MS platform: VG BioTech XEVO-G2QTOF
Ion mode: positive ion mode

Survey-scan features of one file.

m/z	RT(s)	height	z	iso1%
249.205	657	4.3e2	-	-
608.268	657	3.6e2	-	-
195.124	657	3.1e2	-	-
746.563	657	4.9e2	-	-
333.303	657	3.1e2	-	-
626.670	657	3.0e2	-	-
179.064	657	2.7e2	-	-
546.400	657	4.4e2	-	-
136.024	657	3.2e2	-	-
158.096	657	3.0e2	-	-
458.346	657	2.6e2	-	-
655.276	657	4.4e2	1	43
438.384	657	3.8e2	-	-
150.026	657	3.0e2	-	-
702.549	657	4.4e2	-	-
174.124	657	4.4e2	-	-
282.285	657	3.8e2	-	-
627.658	657	3.3e2	-	-
227.202	657	3.6e2	-	-
279.167	657	3.2e2	-	-
199.170	657	4.8e2	-	-
502.373	657	3.4e2	-	-
627.669	658	6.2e2	-	-
182.192	658	2.8e2	-	-
133.080	658	2.7e2	-	-
336.325	658	5.7e2	-	-
403.237	658	3.5e2	-	-
694.412	658	3.2e2	-	-
746.554	658	4.9e2	-	-
136.021	658	4.4e2	-	-
219.171	658	2.9e2	-	-
184.985	658	2.8e2	-	-
438.379	658	5.1e2	1	45
175.132	658	2.8e2	-	-
694.401	658	2.7e2	1	71
282.274	658	5.3e2	-	-
650.377	658	4.1e2	-	-
392.284	658	2.9e2	-	-
688.520	658	2.6e2	-	-
333.307	658	3.1e2	-	-
238.196	658	2.9e2	-	-
644.489	658	3.5e2	-	-
371.313	658	2.6e2	-	-
601.470	659	2.9e2	-	-
655.291	659	2.6e2	-	-
421.360	659	4.7e2	-	-
615.487	659	4.4e2	-	-
746.574	659	3.9e2	-	-
235.177	659	3.3e2	-	-
650.367	659	2.8e2	-	-
184.171	659	3.7e2	-	-
179.061	659	3.0e2	-	-
355.287	659	2.7e2	-	-
196.063	659	6.2e2	-	-
600.465	659	6.2e2	-	-
606.350	659	5.1e2	1	28
219.175	659	3.8e2	-	-
179.065	659	3.4e2	-	-
439.374	659	2.6e2	-	-
562.329	659	5.3e2	-	-
271.188	659	3.8e2	-	-
747.573	659	2.9e2	-	-
279.159	659	6.2e2	-	-
655.275	659	5.7e2	-	-
282.277	659	5.0e2	-	-
207.160	659	4.0e2	-	-
371.317	659	3.0e2	-	-
195.138	659	5.9e2	-	-
251.185	659	4.3e2	-	-
133.081	659	3.6e2	-	-
571.450	660	4.3e2	-	-
114.090	660	3.9e2	-	-
339.349	660	3.2e2	-	-
228.229	660	3.1e2	-	-
174.127	660	5.6e2	-	-
333.300	660	5.5e2	-	-
659.512	660	4.2e2	-	-
228.235	660	3.4e2	-	-
562.320	660	2.9e2	-	-
198.183	660	2.6e2	-	-
599.407	660	4.1e2	1	48
103.956	660	3.2e2	-	-
237.166	660	2.9e2	-	-
469.394	660	3.3e2	-	-
747.561	660	3.8e2	-	-
219.177	660	3.6e2	-	-
513.425	660	3.6e2	-	-
205.084	660	2.9e2	-	-
626.658	660	4.8e2	-	-
333.310	660	4.4e2	1	20
465.383	660	4.2e2	-	-
237.162	661	2.7e2	-	-
790.578	661	3.9e2	-	-
445.119	661	3.7e2	-	-
451.366	661	3.0e2	-	-
469.390	661	4.9e2	-	-
251.185	661	2.8e2	-	-
408.339	661	2.8e2	-	-
394.352	661	5.6e2	-	-
275.257	661	3.1e2	-	-
380.338	661	4.8e2	-	-
355.287	661	3.0e2	-	-
133.080	661	2.8e2	-	-
147.932	661	2.7e2	-	-
236.168	661	3.4e2	-	-
237.171	661	3.0e2	-	-
336.317	661	2.9e2	-	-
503.334	661	2.7e2	-	-
429.318	661	3.6e2	-	-
182.188	661	3.1e2	-	-
747.570	661	5.1e2	1	21
279.160	661	4.0e2	-	-
151.099	661	3.6e2	-	-
385.292	661	2.9e2	-	-
465.383	662	5.1e2	-	-
199.182	662	4.9e2	-	-
279.164	662	3.2e2	-	-
571.455	662	4.7e2	-	-
443.331	662	2.9e2	1	35
103.076	662	2.6e2	-	-
187.128	662	5.7e2	-	-
398.228	662	2.8e2	-	-
591.378	662	2.7e2	-	-
354.292	662	5.3e2	-	-
353.330	662	3.9e2	-	-
660.506	662	2.9e2	-	-
590.432	662	2.7e2	-	-
468.387	662	5.4e2	-	-
443.342	663	3.6e2	-	-
271.189	663	2.8e2	-	-
103.955	663	2.9e2	-	-
378.330	663	4.6e2	-	-
237.161	663	3.0e2	-	-
509.398	663	2.9e2	-	-
452.390	663	5.2e2	-	-
679.445	663	3.9e2	-	-
616.409	663	3.2e2	-	-
205.087	663	3.0e2	-	-
182.192	663	4.2e2	-	-
199.179	663	4.0e2	-	-
112.086	663	2.9e2	-	-
487.350	663	2.8e2	-	-
381.242	663	2.7e2	-	-
399.299	663	3.2e2	-	-
615.418	663	3.1e2	-	-
502.372	663	2.8e2	-	-
599.407	663	6.2e2	1	36
483.404	663	5.9e2	-	-
391.292	663	3.2e2	-	-
747.575	663	2.7e2	-	-
509.404	663	4.4e2	-	-
616.494	663	2.9e2	-	-
466.393	663	2.7e2	-	-
219.179	663	4.0e2	-	-
703.551	664	4.7e2	-	-
572.457	664	3.0e2	1	20
703.528	664	4.3e2	-	-
422.354	664	3.4e2	-	-
273.172	664	2.8e2	-	-
452.385	664	4.2e2	-	-
338.345	664	5.4e2	-	-
790.600	664	4.0e2	-	-
747.576	664	3.3e2	-	-
311.184	664	4.1e2	-	-
142.097	664	4.0e2	-	-
385.260	664	3.7e2	-	-
616.477	664	2.9e2	-	-
133.078	664	2.7e2	-	-
655.286	664	3.7e2	-	-
207.157	664	3.0e2	-	-
655.275	665	4.7e2	1	56
747.566	665	4.3e2	-	-
355.287	665	4.3e2	-	-
422.382	665	3.9e2	-	-
790.588	665	3.6e2	-	-
468.392	665	2.7e2	-	-
352.317	665	5.2e2	-	-
112.086	665	2.6e2	-	-
510.435	665	2.6e2	-	-
503.333	665	4.7e2	-	-
531.380	665	3.8e2	-	-
179.065	665	3.4e2	-	-
395.356	665	2.9e2	-	-
702.559	665	4.5e2	-	-
439.374	665	4.1e2	-	-
279.162	665	3.1e2	-	-
660.520	665	3.4e2	-	-
439.386	665	6.2e2	-	-
338.341	665	4.3e2	-	-
158.097	665	2.8e2	-	-
444.338	665	2.9e2	-	-
182.190	665	4.8e2	-	-
378.328	665	4.3e2	-	-
130.159	665	3.4e2	-	-
102.091	665	3.0e2	-	-
528.441	665	2.6e2	-	-
547.368	665	4.3e2	-	-
459.301	666	4.5e2	-	-
147.931	666	3.2e2	-	-
207.160	666	3.8e2	-	-
